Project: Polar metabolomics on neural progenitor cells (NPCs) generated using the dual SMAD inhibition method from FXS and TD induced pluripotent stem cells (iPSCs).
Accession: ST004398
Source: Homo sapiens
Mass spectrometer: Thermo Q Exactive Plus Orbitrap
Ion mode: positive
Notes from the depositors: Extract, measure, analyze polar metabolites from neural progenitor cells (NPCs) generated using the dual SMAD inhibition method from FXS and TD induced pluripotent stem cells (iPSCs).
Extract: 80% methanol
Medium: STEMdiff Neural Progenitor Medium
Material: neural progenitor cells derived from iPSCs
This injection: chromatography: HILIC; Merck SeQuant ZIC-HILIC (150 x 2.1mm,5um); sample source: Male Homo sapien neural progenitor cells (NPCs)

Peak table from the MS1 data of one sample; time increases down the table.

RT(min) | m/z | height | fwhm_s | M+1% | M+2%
14.99 | 133.076 | 3.7e4 | 9 | - | -
14.99 | 205.004 | 3.6e4 | 16 | - | -
14.99 | 137.107 | 3.5e4 | 14 | - | -
14.99 | 108.081 | 3.5e4 | 9 | - | -
14.99 | 177.113 | 3.1e4 | 13 | - | -
15.01 | 165.077 | 4.5e4 | 63 | - | -
15.01 | 82.066 | 4.2e4 | 22 | - | -
15.01 | 124.004 | 4.0e4 | 29 | - | -
15.01 | 202.144 | 3.9e4 | 46 | - | -
15.01 | 151.112 | 3.8e4 | 22 | - | -
15.01 | 239.106 | 3.7e4 | 12 | - | -
15.01 | 362.211 | 3.7e4 | 13 | - | -
15.03 | 176.093 | 3.9e4 | 56 | - | -
15.03 | 238.167 | 3.8e4 | 7 | - | -
15.03 | 246.170 | 3.4e4 | 38 | - | -
15.06 | 220.118 | 4.5e4 | 29 | - | -
15.06 | 229.236 | 4.0e4 | 10 | - | -
15.06 | 238.180 | 3.6e4 | 6 | - | -
15.08 | 438.841 | 3.9e4 | 33 | - | -
15.08 | 199.097 | 3.7e4 | 16 | - | -
15.08 | 256.263 | 3.2e4 | 19 | - | -
15.11 | 178.098 | 3.1e4 | 22 | - | -
15.11 | 373.322 | 3.1e4 | 16 | - | -
15.13 | 274.944 | 4.8e4 | 36 | - | -
15.13 | 193.095 | 4.4e4 | 33 | - | -
15.13 | 130.123 | 4.1e4 | 27 | - | -
15.13 | 159.100 | 3.4e4 | 19 | - | -
15.15 | 187.097 | 4.5e4 | 52 | - | -
15.15 | 311.164 | 3.2e4 | 9 | - | -
15.15 | 151.075 | 3.0e4 | 17 | - | -
15.18 | 99.044 | 5.6e4 | 141 | - | -
15.18 | 181.097 | 4.2e4 | 52 | - | -
15.18 | 184.133 | 4.1e4 | 33 | - | -
15.18 | 132.077 | 3.7e4 | 14 | - | -
15.18 | 258.170 | 2.9e4 | 12 | - | -
15.20 | 194.154 | 4.9e4 | 113 | - | -
15.20 | 96.056 | 4.7e4 | 53 | - | -
15.20 | 142.142 | 4.3e4 | 27 | - | -
15.20 | 111.081 | 4.0e4 | 36 | - | -
15.20 | 125.096 | 3.9e4 | 74 | - | -
15.20 | 97.085 | 3.7e4 | 43 | - | -
15.20 | 183.113 | 3.3e4 | 13 | - | -
15.20 | 181.086 | 3.0e4 | 13 | - | -
15.23 | 171.143 | 3.4e4 | 12 | - | -
15.25 | 169.086 | 4.6e4 | 85 | - | -
15.25 | 194.126 | 4.0e4 | 19 | - | -
15.27 | 268.212 | 5.5e4 | 72 | - | -
15.27 | 198.124 | 4.1e4 | 16 | - | -
15.27 | 251.070 | 4.0e4 | 23 | - | -
15.27 | 175.131 | 4.0e4 | 20 | - | -
15.27 | 145.122 | 3.4e4 | 13 | - | -
15.30 | 162.076 | 5.4e4 | 32 | - | -
15.30 | 127.123 | 4.1e4 | 22 | - | -
15.30 | 204.123 | 4.1e4 | 25 | - | -
15.30 | 93.070 | 3.8e4 | 10 | - | -
15.32 | 238.180 | 4.5e4 | 62 | - | -
15.32 | 212.106 | 3.6e4 | 9 | - | -
15.35 | 171.157 | 4.3e4 | 52 | - | -
15.35 | 165.077 | 4.1e4 | 14 | - | -
15.35 | 244.191 | 3.1e4 | 12 | - | -
15.37 | 274.994 | 6.0e4 | 144 | - | -
15.37 | 127.076 | 4.5e4 | 53 | - | -
15.37 | 205.004 | 4.4e4 | 12 | - | -
15.37 | 192.102 | 4.0e4 | 32 | - | -
15.39 | 195.974 | 5.2e4 | 110 | - | -
15.39 | 199.133 | 3.7e4 | 10 | - | -
15.42 | 275.175 | 4.0e4 | 51 | - | -
15.42 | 151.112 | 3.7e4 | 13 | - | -
15.42 | 284.295 | 3.4e4 | 17 | - | -
15.44 | 255.195 | 3.6e4 | 9 | - | -
15.47 | 285.200 | 3.9e4 | 35 | - | -
15.49 | 137.107 | 4.7e4 | 30 | - | -
15.49 | 256.263 | 3.3e4 | 10 | - | -
15.51 | 163.033 | 3.8e4 | 22 | - | -
15.51 | 254.175 | 3.7e4 | 17 | - | -
15.51 | 188.942 | 3.5e4 | 10 | - | -
15.51 | 137.096 | 3.3e4 | 10 | - | -
15.56 | 201.160 | 4.8e4 | 25 | - | -
15.56 | 183.149 | 4.1e4 | 42 | - | -
15.56 | 193.108 | 3.7e4 | 7 | - | -
15.59 | 115.051 | 4.3e4 | 35 | - | -
15.59 | 124.004 | 3.8e4 | 20 | - | -
15.59 | 115.076 | 3.7e4 | 13 | - | -
15.59 | 284.295 | 3.4e4 | 14 | - | -
15.61 | 226.180 | 4.2e4 | 82 | - | -
15.61 | 182.093 | 3.6e4 | 19 | - | -
15.63 | 196.126 | 4.6e4 | 53 | - | -
15.63 | 133.086 | 4.2e4 | 69 | - | -
15.63 | 398.232 | 3.7e4 | 17 | - | -
15.63 | 204.123 | 3.5e4 | 9 | - | -
15.66 | 213.148 | 4.9e4 | 82 | - | -
15.66 | 129.070 | 4.7e4 | 48 | - | -
15.66 | 171.142 | 4.5e4 | 59 | - | -
15.66 | 142.142 | 4.1e4 | 27 | - | -
15.66 | 448.290 | 4.1e4 | 17 | - | -
15.68 | 239.106 | 7.0e4 | 22 | - | -
15.68 | 132.077 | 6.1e4 | 16 | - | -
15.68 | 193.095 | 5.2e4 | 36 | - | -
15.68 | 173.128 | 4.1e4 | 49 | - | -
15.71 | 208.170 | 3.7e4 | 17 | - | -
15.71 | 218.139 | 3.5e4 | 43 | - | -
15.73 | 183.138 | 4.5e4 | 32 | - | -
15.73 | 302.196 | 3.3e4 | 10 | - | -
15.73 | 139.112 | 3.3e4 | 13 | - | -
15.76 | 153.066 | 4.9e4 | 79 | - | -
15.76 | 75.094 | 4.4e4 | 26 | - | -
15.76 | 255.195 | 4.0e4 | 17 | - | -
15.76 | 181.097 | 3.9e4 | 26 | - | -
15.76 | 123.007 | 3.9e4 | 17 | - | -
15.76 | 174.076 | 3.3e4 | 12 | - | -
15.78 | 346.982 | 4.6e4 | 22 | - | -
15.78 | 250.201 | 4.5e4 | 38 | - | -
15.80 | 170.081 | 3.1e4 | 29 | - | -
15.83 | 125.060 | 4.5e4 | 79 | - | -
15.83 | 228.196 | 3.6e4 | 13 | - | -
15.83 | 97.085 | 3.5e4 | 12 | - | -
15.83 | 246.170 | 3.3e4 | 9 | - | -
15.85 | 197.117 | 4.7e4 | 85 | - | -
15.85 | 229.235 | 4.0e4 | 13 | - | -
15.85 | 201.112 | 3.8e4 | 23 | - | -
15.85 | 297.242 | 3.7e4 | 35 | - | -
15.85 | 151.112 | 3.5e4 | 23 | - | -
15.85 | 123.092 | 3.1e4 | 7 | - | -
15.88 | 198.124 | 4.3e4 | 16 | - | -
15.92 | 186.222 | 4.6e4 | 14 | - | -
15.92 | 163.033 | 4.1e4 | 9 | - | -
15.95 | 227.164 | 3.5e4 | 6 | - | -
15.97 | 222.149 | 3.8e4 | 19 | - | -
16.00 | 171.138 | 4.6e4 | 12 | - | -
16.00 | 99.067 | 4.5e4 | 45 | - | -
16.00 | 218.139 | 4.3e4 | 19 | - | -
16.02 | 83.050 | 5.8e4 | 72 | - | -
16.02 | 127.123 | 5.0e4 | 19 | - | -
16.02 | 220.118 | 4.5e4 | 56 | - | -
16.02 | 251.070 | 4.5e4 | 23 | - | -
16.04 | 85.040 | 3.3e4 | 13 | - | -
16.07 | 246.170 | 3.6e4 | 17 | - | -
16.09 | 184.133 | 4.4e4 | 51 | - | -
16.09 | 174.001 | 3.9e4 | 10 | - | -
16.09 | 228.196 | 3.5e4 | 10 | - | -
16.12 | 198.950 | 3.9e4 | 39 | - | -
16.12 | 82.066 | 3.6e4 | 13 | - | -
16.12 | 212.106 | 3.6e4 | 23 | - | -
16.12 | 191.093 | 3.3e4 | 22 | - | -
16.14 | 150.103 | 4.5e4 | 51 | - | -
16.14 | 238.167 | 4.3e4 | 13 | - | -
16.14 | 110.097 | 4.0e4 | 27 | - | -
16.14 | 197.128 | 3.6e4 | 14 | - | -
16.17 | 223.154 | 3.8e4 | 36 | - | -
16.21 | 245.136 | 5.6e4 | 16 | - | -
16.21 | 194.126 | 4.5e4 | 49 | - | -
16.21 | 183.149 | 4.1e4 | 13 | - | -
16.21 | 151.075 | 3.8e4 | 10 | - | -
16.21 | 171.102 | 3.7e4 | 14 | - | -
16.24 | 219.989 | 4.1e4 | 12 | - | -
16.24 | 127.050 | 4.0e4 | 16 | - | -
16.26 | 168.069 | 4.6e4 | 13 | - | -
16.26 | 226.180 | 4.4e4 | 36 | - | -
16.26 | 183.138 | 4.2e4 | 10 | - | -
16.29 | 75.094 | 4.9e4 | 14 | - | -
16.29 | 269.099 | 4.0e4 | 6 | - | -
16.29 | 212.085 | 3.6e4 | 9 | - | -
16.31 | 185.129 | 4.9e4 | 7 | - | -
16.31 | 121.973 | 4.6e4 | 10 | - | -
16.33 | 97.085 | 4.1e4 | 20 | - | -
16.33 | 127.123 | 4.1e4 | 9 | - | -
16.33 | 408.272 | 3.7e4 | 9 | - | -
